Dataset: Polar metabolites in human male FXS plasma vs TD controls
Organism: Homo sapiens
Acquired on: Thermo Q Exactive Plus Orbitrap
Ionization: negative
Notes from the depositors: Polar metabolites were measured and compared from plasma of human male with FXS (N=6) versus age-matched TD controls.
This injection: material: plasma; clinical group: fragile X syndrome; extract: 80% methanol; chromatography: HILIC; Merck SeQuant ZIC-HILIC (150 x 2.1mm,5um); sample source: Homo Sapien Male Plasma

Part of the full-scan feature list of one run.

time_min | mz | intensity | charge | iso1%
7.11 | 159.067 | 8.8e5 | - | -
7.14 | 248.973 | 9.0e5 | - | -
7.17 | 335.050 | 1.7e7 | 1 | 10
7.19 | 167.020 | 7.2e7 | 1 | 6
7.19 | 80.915 | 4.1e6 | - | -
7.19 | 168.017 | 1.0e6 | - | -
7.21 | 76.969 | 6.9e6 | - | -
7.21 | 109.039 | 2.5e6 | 1 | 7
7.21 | 82.028 | 8.4e5 | - | -
7.21 | 357.031 | 9.5e5 | 1 | 10
7.23 | 78.917 | 5.4e6 | - | -
7.23 | 83.024 | 1.8e6 | - | -
7.23 | 121.051 | 1.4e6 | - | -
7.23 | 148.051 | 1.2e6 | - | -
7.23 | 122.035 | 1.1e6 | - | -
7.23 | 92.024 | 9.7e5 | - | -
7.23 | 133.051 | 9.6e5 | - | -
7.23 | 136.050 | 8.6e5 | - | -
7.28 | 254.882 | 1.7e6 | - | -
7.28 | 252.884 | 1.6e6 | - | -
7.33 | 80.915 | 7.9e6 | - | -
7.33 | 78.917 | 6.9e6 | - | -
7.33 | 214.783 | 2.0e6 | 1 | 4
7.33 | 212.785 | 9.1e5 | - | -
7.33 | 75.007 | 9.1e5 | - | -
7.33 | 218.778 | 8.7e5 | - | -
7.38 | 135.029 | 2.4e7 | - | -
7.38 | 149.044 | 2.0e6 | 1 | 6
7.38 | 197.807 | 1.5e6 | - | -
7.38 | 246.947 | 1.1e6 | 1 | 8
7.40 | 162.838 | 1.1e6 | - | -
7.40 | 160.841 | 1.0e6 | - | -
7.40 | 75.007 | 9.9e5 | - | -
7.42 | 170.832 | 7.7e6 | 1 | 6
7.45 | 92.927 | 1.4e6 | - | -
7.45 | 94.924 | 9.7e5 | - | -
7.47 | 208.934 | 1.2e7 | - | -
7.47 | 90.008 | 1.1e6 | - | -
7.49 | 128.891 | 3.8e6 | 1 | 13
7.49 | 192.087 | 8.4e5 | - | -
7.50 | 276.932 | 8.7e5 | - | -
7.52 | 232.924 | 5.4e6 | - | -
7.52 | 210.931 | 5.1e6 | - | -
7.52 | 286.912 | 4.2e6 | - | -
7.52 | 130.888 | 4.2e6 | 1 | 13
7.52 | 96.968 | 2.6e6 | - | -
7.52 | 288.909 | 1.9e6 | - | -
7.52 | 165.040 | 1.5e6 | 1 | 6
7.52 | 94.924 | 1.4e6 | - | -
7.52 | 209.934 | 1.3e6 | 1 | 12
7.52 | 406.903 | 1.2e6 | 1 | 20
7.52 | 98.966 | 9.7e5 | - | -
7.52 | 233.924 | 8.6e5 | 1 | 15
7.52 | 285.046 | 1.6e6 | 1 | 6
7.52 | 312.909 | 1.5e6 | - | -
7.52 | 330.919 | 1.4e6 | 1 | 24
7.52 | 258.921 | 1.3e6 | - | -
7.54 | 217.048 | 1.1e7 | 1 | 7
7.57 | 128.034 | 3.1e6 | - | -
7.57 | 181.071 | 2.2e6 | 1 | 8
7.57 | 117.018 | 2.1e6 | 1 | 6
7.57 | 129.018 | 1.4e6 | 1 | 6
7.59 | 133.013 | 2.3e6 | - | -
7.59 | 132.867 | 9.5e5 | - | -
7.61 | 203.067 | 4.0e6 | 1 | 5
7.64 | 195.810 | 1.2e6 | - | -
7.69 | 170.832 | 1.7e7 | 1 | 6
7.69 | 168.835 | 1.1e7 | - | -
7.69 | 174.828 | 4.2e6 | - | -
7.69 | 176.825 | 1.4e6 | - | -
7.71 | 134.046 | 4.9e6 | - | -
7.71 | 113.023 | 2.7e6 | - | -
7.73 | 293.010 | 1.3e6 | - | -
7.76 | 215.032 | 3.9e7 | 1 | 7
7.76 | 94.979 | 2.4e7 | - | -
7.76 | 71.012 | 1.8e6 | - | -
7.78 | 76.969 | 6.4e6 | - | -
7.78 | 87.007 | 9.4e5 | - | -
7.80 | 96.976 | 9.0e5 | - | -
7.83 | 118.050 | 1.3e7 | 1 | 5
7.83 | 113.023 | 3.9e6 | - | -
7.83 | 298.114 | 3.2e6 | 1 | 10
7.83 | 143.034 | 1.1e6 | - | -
7.85 | 71.012 | 2.2e6 | - | -
7.85 | 121.051 | 1.1e6 | - | -
7.85 | 74.023 | 1.1e6 | - | -
7.88 | 101.023 | 2.8e6 | - | -
7.88 | 160.081 | 1.7e6 | - | -
7.88 | 88.039 | 1.5e6 | - | -
7.88 | 118.040 | 1.1e6 | - | -
7.88 | 130.040 | 9.3e5 | - | -
7.88 | 93.044 | 9.2e5 | - | -
7.90 | 154.061 | 3.9e7 | 1 | 7
7.90 | 165.039 | 5.9e6 | 1 | 6
7.95 | 94.979 | 2.8e7 | - | -
7.97 | 88.039 | 9.9e6 | - | -
7.97 | 130.050 | 6.5e6 | 1 | 6
7.97 | 128.034 | 1.6e6 | - | -
7.97 | 237.124 | 8.9e5 | 1 | 13
7.97 | 310.115 | 2.7e6 | 1 | 11
7.99 | 172.957 | 2.6e6 | - | -
7.99 | 154.946 | 1.2e6 | - | -
7.99 | 130.061 | 8.8e5 | - | -
8.02 | 106.040 | 8.0e6 | 1 | 5
8.02 | 89.023 | 5.9e6 | - | -
8.02 | 107.035 | 5.1e6 | - | -
8.02 | 179.055 | 4.6e6 | - | -
8.02 | 192.087 | 1.9e6 | 1 | 9
8.02 | 132.056 | 1.8e6 | - | -
8.02 | 145.051 | 1.7e6 | 1 | 8
8.02 | 125.023 | 1.4e6 | - | -
8.02 | 87.007 | 1.4e6 | - | -
8.02 | 83.024 | 1.3e6 | - | -
8.02 | 119.034 | 1.1e6 | - | -
8.02 | 121.051 | 1.0e6 | - | -
8.02 | 91.029 | 9.7e5 | - | -
8.02 | 157.051 | 9.4e5 | - | -
8.02 | 122.035 | 9.2e5 | - | -
8.04 | 85.028 | 2.4e6 | 1 | 5
8.04 | 143.034 | 1.7e6 | 1 | 7
8.04 | 361.008 | 1.4e6 | 1 | 13
8.05 | 367.105 | 1.9e7 | 1 | 13
8.05 | 366.109 | 4.7e6 | - | -
8.05 | 547.169 | 1.2e6 | 1 | 21
8.05 | 307.115 | 1.1e6 | 1 | 12
8.06 | 113.023 | 7.3e6 | 1 | 5
8.06 | 161.045 | 7.2e6 | - | -
8.06 | 101.023 | 4.0e6 | 1 | 5
8.06 | 71.012 | 3.8e6 | 1 | 4
8.06 | 131.034 | 1.7e6 | - | -
8.09 | 127.050 | 6.0e6 | - | -
8.09 | 125.023 | 1.6e6 | - | -
8.14 | 195.050 | 7.8e6 | - | -
8.14 | 325.125 | 5.0e6 | 1 | 13
8.14 | 79.956 | 1.5e6 | - | -
8.14 | 75.007 | 9.4e5 | - | -
8.14 | 313.113 | 1.2e6 | 1 | 12
8.16 | 94.979 | 3.0e7 | - | -
8.16 | 127.050 | 8.3e6 | 1 | 5
8.18 | 145.061 | 8.8e7 | 1 | 6
8.18 | 124.006 | 5.4e7 | - | -
8.18 | 76.969 | 8.3e6 | - | -
8.18 | 126.002 | 2.6e6 | - | -
8.18 | 95.979 | 1.6e6 | - | -
8.21 | 128.034 | 7.7e6 | 1 | 7
8.21 | 71.012 | 1.8e6 | - | -
8.21 | 165.018 | 9.1e5 | - | -
8.23 | 319.027 | 1.5e6 | - | -
8.23 | 125.010 | 1.3e6 | - | -
8.23 | 133.013 | 1.1e6 | - | -
8.23 | 82.028 | 1.0e6 | - | -
8.28 | 131.045 | 4.5e6 | 1 | 4
8.28 | 96.976 | 1.2e6 | - | -
8.30 | 466.124 | 2.4e6 | 1 | 16
8.30 | 175.072 | 9.9e5 | - | -
8.32 | 215.067 | 4.9e7 | 1 | 9
8.32 | 389.033 | 9.5e5 | 1 | 20
8.33 | 311.169 | 1.1e6 | 1 | 18
8.33 | 325.184 | 1.0e6 | 1 | 19
8.33 | 557.184 | 9.3e5 | 1 | 21
8.35 | 94.979 | 2.4e7 | - | -
8.35 | 290.100 | 2.4e6 | - | -
8.35 | 132.029 | 1.8e6 | - | -
8.35 | 315.042 | 1.7e6 | 1 | 10
8.35 | 341.109 | 8.5e5 | - | -
8.44 | 90.970 | 2.1e6 | - | -
8.44 | 132.029 | 1.4e6 | - | -
8.47 | 106.040 | 8.3e6 | - | -
8.47 | 107.035 | 6.4e6 | - | -
8.47 | 145.051 | 2.5e6 | - | -
8.49 | 164.011 | 1.6e8 | 1 | 2
8.49 | 134.046 | 4.6e6 | - | -
8.49 | 95.979 | 1.6e6 | - | -
8.49 | 145.037 | 8.5e5 | - | -
8.51 | 329.030 | 2.8e8 | 1 | 11
8.51 | 721.069 | 5.1e6 | 1 | 25
8.51 | 291.070 | 2.0e6 | - | -
8.51 | 165.009 | 1.3e6 | - | -
8.51 | 74.023 | 9.7e5 | - | -
8.51 | 496.046 | 8.8e5 | 2 | 35
8.51 | 825.091 | 8.5e5 | - | -
8.52 | 660.072 | 1.5e7 | 1 | 25
8.52 | 494.050 | 1.1e7 | 2 | 38
8.52 | 659.570 | 5.3e6 | - | -
8.52 | 291.097 | 1.6e6 | - | -
8.52 | 311.020 | 9.2e5 | - | -
8.52 | 329.532 | 8.8e5 | - | -
8.54 | 164.512 | 1.8e7 | 2 | 15
8.54 | 989.107 | 3.1e6 | 1 | 36
8.54 | 824.088 | 1.9e6 | 2 | 68
8.54 | 164.003 | 1.1e6 | - | -
8.54 | 200.995 | 1.0e6 | - | -
8.54 | 663.061 | 2.5e6 | 1 | 26
8.54 | 644.093 | 2.3e6 | 1 | 56
8.54 | 329.047 | 1.5e6 | - | -
8.54 | 486.061 | 1.4e6 | 2 | 53
8.54 | 384.988 | 1.2e6 | - | -
8.56 | 659.069 | 6.6e7 | - | -
8.56 | 333.023 | 5.9e6 | - | -
8.56 | 156.022 | 5.6e6 | 2 | 13
